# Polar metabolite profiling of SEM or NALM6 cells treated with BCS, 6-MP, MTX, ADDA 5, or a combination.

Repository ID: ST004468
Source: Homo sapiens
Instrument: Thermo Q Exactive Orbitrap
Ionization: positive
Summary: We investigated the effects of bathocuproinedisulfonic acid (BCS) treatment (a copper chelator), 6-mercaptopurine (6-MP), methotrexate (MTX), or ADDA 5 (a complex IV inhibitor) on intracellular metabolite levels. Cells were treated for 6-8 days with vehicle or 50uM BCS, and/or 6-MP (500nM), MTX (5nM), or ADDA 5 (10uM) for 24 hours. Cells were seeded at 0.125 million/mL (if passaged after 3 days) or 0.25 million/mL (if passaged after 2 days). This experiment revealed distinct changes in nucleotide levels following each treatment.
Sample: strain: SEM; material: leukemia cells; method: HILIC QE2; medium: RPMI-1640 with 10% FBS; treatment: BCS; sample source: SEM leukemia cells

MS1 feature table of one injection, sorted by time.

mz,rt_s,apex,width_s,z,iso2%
252.071,666,2.7e5,16,-,-
243.050,666,1.4e5,22,-,-
896.064,666,1.1e5,9,-,-
234.185,666,1.1e5,467,-,-
410.122,666,1.1e5,15,-,-
227.066,666,1.0e5,12,-,-
521.125,666,9.3e4,10,-,-
314.108,667,5.9e5,19,-,-
366.085,667,5.1e5,21,-,-
213.098,667,3.6e5,188,-,-
239.139,667,3.6e5,277,-,-
275.039,667,3.4e5,18,-,-
746.098,667,2.7e5,13,-,-
479.114,667,2.4e5,15,-,-
551.953,667,2.3e5,21,-,-
461.103,667,2.2e5,15,-,-
165.051,667,2.2e5,18,-,-
753.969,667,1.8e5,15,-,-
81.998,667,1.5e5,6,-,-
410.025,667,1.4e5,13,-,-
139.018,667,1.4e5,21,-,-
398.092,667,1.2e5,34,-,-
404.081,667,1.1e5,49,-,-
97.991,667,9.4e4,26,-,-
497.125,667,9.0e4,18,-,-
627.948,669,5.9e5,18,1,17
422.035,669,5.5e5,16,-,-
180.050,669,3.7e5,13,-,-
589.009,669,3.7e5,18,1,-
97.029,669,2.5e5,15,-,-
759.974,669,2.4e5,18,-,-
364.087,669,2.1e5,19,-,-
546.999,669,2.1e5,16,-,-
376.087,669,2.0e5,19,-,-
431.093,669,1.2e5,44,-,-
200.040,669,1.1e5,15,-,-
560.925,669,1.1e5,12,-,-
305.061,669,1.1e5,12,-,-
191.019,669,1.0e5,9,-,-
567.969,669,9.8e4,19,-,-
725.925,669,8.7e4,10,-,-
680.478,669,8.6e4,56,-,-
277.066,670,4.3e5,26,-,-
589.043,670,2.2e5,19,-,-
262.056,670,1.4e5,21,-,-
399.250,670,1.1e5,479,-,-
216.018,670,8.8e4,7,-,-
291.129,672,7.9e5,13,-,-
442.063,672,2.5e5,44,-,-
422.092,672,2.4e5,19,-,-
246.985,672,1.7e5,16,-,-
476.102,672,1.7e5,12,-,-
567.061,672,1.6e5,15,-,-
190.050,672,1.5e5,486,-,-
348.070,673,1.1e6,24,-,-
348.092,673,2.2e5,21,-,-
268.066,673,2.0e5,13,-,-
318.045,673,1.8e5,13,-,-
344.108,673,1.6e5,19,-,-
287.039,673,1.3e5,19,-,-
155.034,673,1.1e5,19,-,-
367.087,673,8.6e4,16,-,-
261.061,675,1.2e5,37,-,-
298.055,675,1.2e5,22,-,-
234.041,675,1.0e5,27,-,-
364.065,676,3.3e5,12,-,-
317.061,676,2.5e5,22,-,-
184.082,676,1.6e5,22,-,-
176.038,676,1.4e5,12,-,-
393.113,676,9.2e4,13,-,-
251.087,677,4.3e5,25,-,-
538.084,677,1.4e5,12,-,-
152.057,677,1.1e5,15,-,-
426.991,677,1.1e5,25,-,-
382.078,677,1.0e5,19,-,-
175.071,677,9.4e4,16,-,-
303.047,679,7.3e5,19,-,-
260.197,679,1.4e5,18,-,-
706.014,680,1.1e6,10,1,18
335.072,680,3.8e5,18,-,-
803.991,680,1.7e5,10,-,-
155.082,680,1.6e5,52,-,-
222.108,680,1.0e5,9,-,-
118.065,680,9.6e4,358,-,-
87.055,680,9.1e4,10,-,-
353.093,682,9.6e5,13,1,12
74.024,682,9.4e5,13,-,-
131.045,682,7.9e5,13,-,-
375.075,682,3.9e5,12,-,-
429.039,682,1.6e5,32,-,-
343.039,682,1.5e5,15,-,-
243.026,682,1.5e5,13,-,-
70.029,682,1.4e5,13,-,-
882.057,682,1.3e5,7,-,-
135.042,682,1.2e5,12,-,-
200.067,682,1.2e5,12,-,-
445.978,682,9.8e4,343,-,-
156.027,683,4.8e5,13,-,-
359.070,683,3.0e5,15,-,-
178.048,683,2.5e5,13,-,-
206.114,683,2.4e5,30,-,-
157.061,683,2.4e5,16,-,-
215.006,683,2.2e5,16,-,-
375.063,683,1.8e5,9,-,-
744.082,683,1.5e5,12,-,-
130.159,683,1.0e5,152,-,-
721.506,683,9.1e4,19,-,-
333.057,683,8.6e4,9,-,-
290.269,683,8.6e4,173,-,-
134.049,685,2.1e5,13,-,-
221.014,685,1.3e5,12,-,-
450.018,685,1.2e5,40,-,-
391.044,686,5.0e5,16,-,-
375.114,686,5.0e5,13,-,-
269.038,686,3.0e5,10,-,-
211.035,686,2.3e5,13,-,-
181.024,686,2.0e5,13,-,-
202.035,686,1.7e5,16,-,-
319.113,686,1.7e5,15,-,-
330.043,686,1.1e5,19,-,-
365.069,688,5.3e5,13,-,-
308.061,688,2.4e5,35,-,-
334.088,688,1.3e5,22,-,-
462.087,688,9.2e4,61,-,-
205.082,688,9.0e4,13,-,-
320.108,688,8.7e4,12,-,-
360.113,689,2.5e5,13,-,-
184.108,689,1.7e5,91,-,-
243.050,689,1.6e5,12,-,-
395.998,689,1.2e5,21,-,-
377.166,689,8.6e4,138,-,-
470.080,691,2.9e5,15,-,-
307.065,691,2.8e5,12,-,-
470.114,691,2.4e5,22,-,-
287.087,692,1.9e5,15,-,-
381.042,692,9.3e4,10,-,-
219.057,692,8.6e4,61,-,-
207.061,694,4.0e5,37,-,-
343.053,694,2.1e5,12,-,-
484.276,694,1.9e5,18,-,-
350.156,694,1.8e5,13,-,-
230.049,694,1.3e5,39,-,-
495.110,694,1.2e5,37,-,-
318.092,694,1.1e5,7,-,-
475.068,694,1.1e5,16,-,-
184.081,694,1.0e5,22,-,-
388.086,694,1.0e5,49,-,-
446.035,694,9.8e4,22,-,-
631.170,694,9.6e4,9,-,-
329.047,694,8.8e4,19,-,-
231.011,695,1.0e6,19,1,-
231.061,695,7.1e5,36,1,-
129.018,695,3.4e5,34,-,-
404.025,695,3.0e5,16,-,-
290.145,695,1.6e5,13,-,-
183.040,695,1.3e5,28,-,-
441.079,695,1.3e5,28,-,-
184.067,695,1.1e5,10,-,-
342.082,695,9.0e4,31,-,-
468.098,695,8.6e4,21,-,-
100.039,695,8.6e4,43,-,-
147.029,697,9.1e5,34,-,-
189.051,697,7.9e5,30,-,-
181.008,697,5.0e5,18,-,-
351.103,697,4.3e5,19,-,-
162.040,697,2.5e5,36,-,-
447.018,697,1.4e5,36,-,-
513.120,697,1.3e5,40,-,-
271.054,697,1.2e5,28,-,-
482.997,697,9.4e4,16,-,-
246.001,698,2.9e5,24,-,-
645.131,698,2.7e5,15,1,-
512.047,698,1.1e5,13,-,-
246.985,698,1.0e5,24,-,-
184.082,698,9.8e4,18,-,-
126.019,698,9.2e4,33,-,-
334.076,700,6.6e5,56,1,-
451.119,700,5.1e5,19,1,-
361.087,700,2.9e5,18,-,-
252.993,700,2.2e5,24,-,-
163.071,700,9.9e4,41,-,-
113.023,700,8.9e4,22,-,-
518.075,700,8.8e4,28,-,-
448.120,701,1.8e5,18,-,-
330.029,701,1.0e5,18,-,-
474.085,703,2.1e5,18,-,-
410.092,703,2.0e5,21,-,-
434.092,703,2.0e5,21,-,-
437.104,703,1.5e5,21,-,-
333.043,703,1.2e5,22,-,-
251.027,703,1.1e5,15,-,-
267.118,703,9.5e4,28,-,-
425.083,704,9.2e4,18,-,-
236.124,706,4.9e5,22,-,-
275.051,706,1.8e5,13,-,-
340.079,706,1.6e5,7,-,-
407.092,706,9.3e4,18,-,-
598.000,707,3.8e5,22,1,-
537.038,707,2.5e5,30,1,-
469.130,707,1.8e5,22,-,-
450.087,707,1.3e5,22,-,-
444.078,707,1.2e5,12,-,-
405.076,707,9.9e4,22,-,-
382.097,707,9.2e4,59,-,-
346.088,709,3.2e5,18,-,-
344.108,709,3.0e5,13,-,-
336.092,709,2.9e5,22,-,-
386.080,709,2.6e5,13,-,-
387.064,709,2.0e5,47,-,-
268.066,709,2.0e5,22,-,-
211.019,709,1.5e5,22,-,-
156.029,709,1.3e5,45,-,-
259.056,709,9.7e4,45,-,-
740.009,710,3.2e5,16,1,-
383.092,710,2.9e5,31,-,-
618.073,710,2.9e5,21,-,-
174.998,710,2.4e5,22,-,-
302.098,710,2.2e5,12,-,-
274.067,710,1.9e5,13,-,-
451.050,710,1.1e5,9,-,-
255.008,710,9.6e4,22,-,-
187.035,710,9.0e4,16,-,-
338.071,712,4.8e5,22,1,-
319.077,712,4.7e5,21,-,-
233.027,712,3.6e5,10,-,-
320.108,712,3.3e5,13,-,-
238.038,712,3.3e5,12,-,-
172.024,712,2.5e5,39,-,-
617.822,712,2.4e5,27,-,-
706.225,712,1.9e5,37,-,-
240.050,712,1.8e5,15,-,-
446.093,712,1.5e5,18,-,-
266.027,712,1.3e5,12,-,-
462.054,712,1.2e5,10,-,-
220.093,712,1.1e5,13,-,-
467.009,712,1.0e5,9,-,-
180.029,712,9.4e4,12,-,-
761.990,712,9.1e4,18,-,-
566.028,712,9.1e4,21,-,-
244.045,713,8.9e5,13,1,-
360.053,713,2.6e5,27,-,-
618.198,713,2.4e5,31,-,-
226.035,713,2.2e5,13,-,-
618.449,713,1.3e5,10,-,-
617.696,713,1.3e5,27,-,-
616.162,713,9.8e4,16,-,-
443.051,715,4.7e5,10,1,-
613.158,715,4.3e5,18,1,-
323.045,715,2.8e5,12,-,-
395.093,715,1.7e5,21,-,-
124.024,715,1.5e5,12,-,-
354.103,715,1.5e5,31,-,-
127.058,715,1.1e5,30,-,-
164.067,716,8.6e5,15,-,-
348.056,716,7.5e5,22,1,-
289.066,716,3.5e5,15,-,-
165.051,716,3.1e5,12,-,-
465.033,716,2.9e5,12,-,-
705.939,716,2.1e5,19,-,-
269.038,716,2.1e5,16,-,-
706.368,716,1.8e5,24,-,-
274.041,716,1.3e5,10,-,-
108.044,716,1.3e5,25,-,-
355.098,716,1.1e5,21,-,-
705.796,716,9.9e4,15,-,-
194.030,716,9.3e4,15,-,-
375.001,716,8.7e4,10,-,-
195.025,718,6.8e5,15,1,19
619.166,718,4.3e5,15,1,-
590.089,718,2.4e5,13,-,-
277.103,718,2.3e5,15,-,-
82.014,718,2.3e5,13,-,-
236.051,718,1.5e5,12,-,-
506.078,718,1.5e5,15,-,-
211.035,718,1.4e5,15,-,-
259.092,718,1.3e5,15,-,-
203.150,718,1.3e5,19,-,-
180.078,718,1.3e5,16,-,-
263.050,718,1.2e5,16,-,-
200.041,718,1.1e5,15,-,-
162.068,718,9.9e4,16,-,-
253.103,719,3.7e5,54,-,-
115.039,719,2.7e5,36,-,-
265.066,719,1.3e5,16,-,-
166.065,719,1.1e5,13,-,-
454.097,721,3.3e5,15,1,-
706.082,721,2.0e5,22,-,-
358.097,721,1.1e5,45,-,-
133.050,721,9.5e4,28,-,-
388.048,722,9.0e5,19,1,-
344.059,722,2.9e5,21,-,-
988.113,722,1.0e5,10,-,-
300.069,722,9.2e4,12,-,-
352.087,724,5.2e5,96,-,-
248.076,724,4.2e5,13,-,-
176.103,724,1.9e5,119,-,-
467.114,725,1.1e5,70,-,-
505.080,725,8.8e4,12,-,-
263.087,727,4.1e5,13,-,-
249.072,727,3.8e5,13,-,-
245.077,727,3.0e5,15,-,-
475.083,727,1.4e5,46,-,-
180.079,728,1.4e5,37,-,-
428.083,728,1.3e5,48,-,-
180.080,728,1.2e5,24,-,-
162.069,728,1.0e5,34,-,-
319.066,730,4.6e5,105,-,-
617.947,730,2.9e5,33,-,-
738.964,731,8.9e4,15,-,-
410.073,731,8.8e4,32,-,-
613.125,733,2.6e5,23,1,-
523.972,733,2.5e5,18,1,-
97.029,733,1.6e5,18,-,-
547.972,734,9.8e5,15,1,16
444.031,734,7.8e5,27,1,-
506.959,734,3.3e5,20,-,-
716.982,734,2.0e5,16,-,-
528.926,734,1.4e5,17,-,-
97.028,734,9.4e4,40,-,-
990.915,734,9.3e4,11,-,-
505.094,736,9.1e4,29,-,-
528.941,737,1.8e5,18,-,-
466.013,737,1.2e5,26,-,-
617.697,737,9.5e4,15,-,-
416.985,739,9.7e4,32,-,-
320.061,740,9.8e5,15,1,-
384.077,740,4.8e5,33,1,-
301.066,740,1.5e5,18,-,-
314.964,740,1.3e5,17,-,-
176.995,742,2.2e5,15,-,-
389.032,742,1.9e5,15,-,-
417.970,742,1.9e5,18,-,-
310.008,742,1.8e5,14,-,-
245.040,742,1.8e5,15,-,-
305.061,742,1.7e5,14,-,-
292.982,742,1.6e5,15,-,-
439.939,742,1.2e5,17,-,-
227.030,742,8.9e4,14,-,-
356.082,743,1.6e5,17,-,-
529.082,743,1.0e5,32,-,-
363.066,748,9.3e5,14,1,-
322.992,748,5.7e5,20,-,-
606.084,749,3.3e5,12,1,-
362.083,749,3.2e5,14,-,-
362.985,749,2.2e5,18,-,-
621.192,749,1.7e5,27,-,-
396.077,749,1.7e5,39,-,-
152.057,749,1.1e5,43,-,-
337.076,751,2.5e5,117,-,-
341.003,751,2.0e5,18,-,-
621.568,751,1.4e5,54,-,-
461.103,752,1.4e5,20,-,-
546.988,752,1.3e5,16,-,-
507.110,752,1.1e5,35,-,-
505.960,754,6.7e5,20,-,-
621.318,754,2.3e5,60,2,-
378.066,754,1.7e5,33,-,-
284.060,755,1.2e5,63,-,-
507.962,755,1.1e5,19,-,-
364.087,755,9.5e4,18,-,-
112.051,755,8.7e4,42,-,-
621.443,757,2.4e5,60,-,-
353.003,757,8.8e4,21,-,-
361.040,758,5.7e5,19,1,-
383.022,758,2.5e5,18,1,-
993.506,760,1.9e5,42,-,-
709.647,760,1.9e5,35,1,-
640.044,760,1.3e5,15,-,-
266.050,760,1.2e5,16,-,-
249.024,760,1.1e5,16,-,-
342.043,760,1.1e5,16,-,-
351.150,760,1.0e5,12,-,-
493.095,760,9.6e4,41,-,-
709.934,761,5.1e5,53,-,-
448.024,761,2.2e5,13,-,-
88.039,761,1.8e5,7,-,-
344.049,763,8.6e5,13,1,7
289.066,763,5.4e5,13,1,-
159.040,763,5.3e5,13,-,-
288.082,763,5.1e5,12,-,-
245.077,763,4.6e5,12,-,-
611.178,763,4.2e5,10,1,-
710.363,763,2.7e5,53,-,-
136.039,763,2.6e5,13,-,-
248.040,763,2.5e5,15,-,-
185.056,763,2.4e5,13,-,-
350.057,763,1.9e5,12,-,-
197.056,763,1.8e5,10,-,-
270.072,763,1.7e5,12,-,-
335.071,763,1.5e5,15,-,-
573.047,763,1.1e5,21,-,-
271.056,763,1.0e5,15,-,-
157.061,763,8.9e4,15,-,-
828.089,764,4.0e5,24,-,-
827.922,764,2.7e5,22,3,-
485.172,764,1.9e5,13,-,-
131.045,764,9.9e4,12,-,-
228.050,764,9.7e4,16,-,-
621.067,764,9.4e4,55,-,-
179.045,764,9.3e4,12,-,-
